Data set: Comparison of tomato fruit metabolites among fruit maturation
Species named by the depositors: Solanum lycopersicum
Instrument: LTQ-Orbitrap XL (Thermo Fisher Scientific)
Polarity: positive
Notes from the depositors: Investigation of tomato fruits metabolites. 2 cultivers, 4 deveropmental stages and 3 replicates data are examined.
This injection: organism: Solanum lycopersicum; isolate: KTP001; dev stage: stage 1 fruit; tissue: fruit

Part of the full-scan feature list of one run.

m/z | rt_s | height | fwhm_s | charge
235.185 | 5849 | 1.1e5 | 37 | -
235.176 | 5857 | 6.3e4 | 16 | -
235.172 | 5863 | 3.9e4 | 42 | -
236.178 | 5865 | 6.5e4 | 128 | -
199.340 | 5865 | 4.1e4 | 8 | -
327.188 | 5865 | 3.7e4 | 18 | -
235.188 | 5869 | 4.5e4 | 29 | -
102.091 | 5871 | 2.0e5 | 281 | -
138.091 | 5874 | 1.3e5 | 9 | -
852.560 | 5874 | 1.2e5 | 7 | -
575.503 | 5874 | 3.7e4 | 10 | -
151.035 | 5876 | 5.8e4 | 723 | -
313.905 | 5876 | 4.9e4 | 6 | -
140.962 | 5878 | 2.3e5 | 6 | -
115.964 | 5878 | 1.9e5 | 6 | -
273.917 | 5878 | 1.8e5 | 4 | -
291.890 | 5878 | 1.7e5 | 4 | -
142.991 | 5878 | 1.3e5 | 6 | -
181.988 | 5878 | 1.3e5 | 6 | -
223.988 | 5878 | 1.3e5 | 11 | -
111.522 | 5878 | 1.2e5 | 6 | -
102.034 | 5878 | 1.1e5 | 6 | -
113.017 | 5878 | 1.0e5 | 6 | -
188.979 | 5878 | 8.6e4 | 6 | -
327.179 | 5878 | 8.0e4 | 13 | -
199.339 | 5878 | 7.8e4 | 9 | -
100.957 | 5878 | 5.8e4 | 6 | -
114.956 | 5878 | 4.4e4 | 4 | -
165.991 | 5878 | 4.0e4 | 4 | -
112.967 | 5878 | 3.9e4 | 6 | -
271.916 | 5879 | 2.6e5 | 6 | -
124.964 | 5879 | 2.4e5 | 6 | -
145.954 | 5879 | 1.9e5 | 6 | -
230.890 | 5879 | 1.8e5 | 6 | -
291.885 | 5879 | 8.5e4 | 6 | -
138.980 | 5879 | 8.3e4 | 7 | -
117.960 | 5879 | 8.3e4 | 6 | -
154.967 | 5879 | 7.4e4 | 19 | -
126.960 | 5879 | 6.4e4 | 6 | -
100.014 | 5879 | 6.2e4 | 6 | -
133.972 | 5879 | 6.1e4 | 6 | -
112.520 | 5879 | 6.1e4 | 6 | -
110.008 | 5879 | 6.1e4 | 13 | -
286.892 | 5879 | 5.8e4 | 6 | -
195.993 | 5879 | 5.7e4 | 16 | -
248.863 | 5879 | 5.6e4 | 6 | -
171.992 | 5879 | 5.4e4 | 6 | -
327.166 | 5879 | 5.4e4 | 4 | -
146.980 | 5879 | 5.3e4 | 8 | -
101.509 | 5879 | 5.3e4 | 6 | -
103.956 | 5879 | 4.8e4 | 6 | -
138.995 | 5879 | 4.3e4 | 14 | -
309.987 | 5879 | 4.0e4 | 18 | -
578.176 | 5879 | 3.6e4 | 16 | -
190.051 | 5879 | 3.5e4 | 6 | -
287.889 | 5881 | 2.6e5 | 19 | 1
246.862 | 5881 | 9.2e4 | 16 | -
163.991 | 5881 | 8.1e4 | 9 | -
608.268 | 5881 | 5.9e4 | 602 | -
195.087 | 5881 | 4.3e4 | 11 | -
119.014 | 5881 | 4.0e4 | 22 | -
578.130 | 5881 | 3.4e4 | 8 | -
578.141 | 5882 | 3.7e4 | 11 | -
140.951 | 5884 | 5.1e4 | 14 | -
110.522 | 5884 | 4.6e4 | 21 | -
577.976 | 5884 | 3.8e4 | 8 | -
183.986 | 5886 | 3.7e4 | 32 | -
285.893 | 5886 | 3.5e4 | 19 | -
172.956 | 5887 | 1.5e5 | 21 | -
173.030 | 5887 | 1.0e5 | 60 | -
174.953 | 5887 | 5.2e4 | 21 | -
139.963 | 5889 | 1.1e5 | 29 | -
129.055 | 5889 | 7.1e4 | 74 | -
327.166 | 5889 | 5.6e4 | 13 | -
150.020 | 5889 | 4.5e4 | 15 | -
142.959 | 5889 | 3.9e4 | 30 | -
154.990 | 5890 | 1.5e5 | 30 | -
180.990 | 5890 | 9.2e4 | 30 | -
199.335 | 5890 | 5.6e4 | 10 | -
120.969 | 5890 | 4.6e4 | 23 | -
131.930 | 5890 | 3.8e4 | 23 | -
578.342 | 5890 | 3.3e4 | 13 | -
247.943 | 5892 | 8.9e4 | 60 | -
249.939 | 5892 | 7.4e4 | 41 | -
152.071 | 5892 | 5.6e4 | 29 | -
111.968 | 5892 | 5.6e4 | 23 | -
235.176 | 5892 | 5.0e4 | 47 | -
199.975 | 5892 | 3.8e4 | 28 | -
578.431 | 5894 | 3.6e4 | 23 | -
327.171 | 5895 | 6.7e4 | 15 | -
199.340 | 5897 | 7.6e4 | 10 | -
275.938 | 5897 | 4.7e4 | 38 | -
150.014 | 5899 | 7.9e4 | 70 | -
199.029 | 5899 | 7.0e4 | 67 | -
178.009 | 5899 | 4.4e4 | 31 | -
192.061 | 5899 | 4.2e4 | 60 | -
578.029 | 5899 | 3.4e4 | 19 | 3
147.031 | 5902 | 6.7e4 | 66 | -
578.384 | 5902 | 5.9e4 | 9 | -
110.060 | 5902 | 5.6e4 | 35 | -
578.329 | 5904 | 3.5e4 | 12 | -
578.288 | 5904 | 3.4e4 | 29 | -
239.995 | 5906 | 5.8e4 | 46 | -
145.035 | 5908 | 3.6e4 | 40 | -
153.091 | 5908 | 3.5e4 | 71 | -
215.013 | 5913 | 3.4e4 | 43 | -
130.008 | 5915 | 2.3e5 | 57 | -
176.013 | 5915 | 8.5e4 | 88 | -
235.185 | 5915 | 6.3e4 | 32 | -
578.229 | 5915 | 3.3e4 | 27 | -
171.035 | 5917 | 5.1e4 | 58 | -
132.102 | 5917 | 4.0e4 | 50 | -
122.096 | 5926 | 2.1e5 | 88 | -
199.339 | 5926 | 6.5e4 | 31 | -
578.102 | 5926 | 3.5e4 | 9 | -
578.155 | 5928 | 5.9e4 | 16 | -
327.145 | 5928 | 5.1e4 | 24 | -
141.091 | 5929 | 6.1e4 | 62 | -
578.062 | 5929 | 4.4e4 | 13 | -
578.043 | 5929 | 3.8e4 | 34 | -
199.340 | 5931 | 8.6e4 | 23 | -
578.269 | 5931 | 5.6e4 | 16 | -
578.195 | 5931 | 4.3e4 | 20 | -
200.996 | 5933 | 6.4e4 | 74 | -
578.294 | 5933 | 3.6e4 | 29 | -
327.161 | 5933 | 3.6e4 | 16 | -
327.155 | 5935 | 6.3e4 | 22 | -
577.986 | 5935 | 4.3e4 | 22 | 3
578.107 | 5944 | 4.0e4 | 14 | -
578.077 | 5946 | 3.6e4 | 20 | -
578.258 | 5947 | 3.8e4 | 20 | -
578.205 | 5951 | 4.0e4 | 65 | -
577.954 | 5953 | 3.3e4 | 15 | -
199.332 | 5957 | 5.8e4 | 31 | -
578.066 | 5959 | 3.7e4 | 11 | -
327.113 | 5960 | 4.6e4 | 18 | -
327.141 | 5966 | 6.1e4 | 22 | -
578.185 | 5966 | 3.8e4 | 13 | -
163.133 | 5968 | 2.4e5 | 77 | -
327.129 | 5968 | 5.4e4 | 11 | -
578.127 | 5970 | 3.6e4 | 24 | -
199.334 | 5971 | 7.0e4 | 18 | -
578.266 | 5975 | 3.9e4 | 20 | -
327.098 | 5979 | 4.7e4 | 9 | -
327.107 | 5982 | 4.7e4 | 9 | -
327.103 | 5986 | 5.1e4 | 15 | -
578.286 | 5988 | 4.2e4 | 9 | -
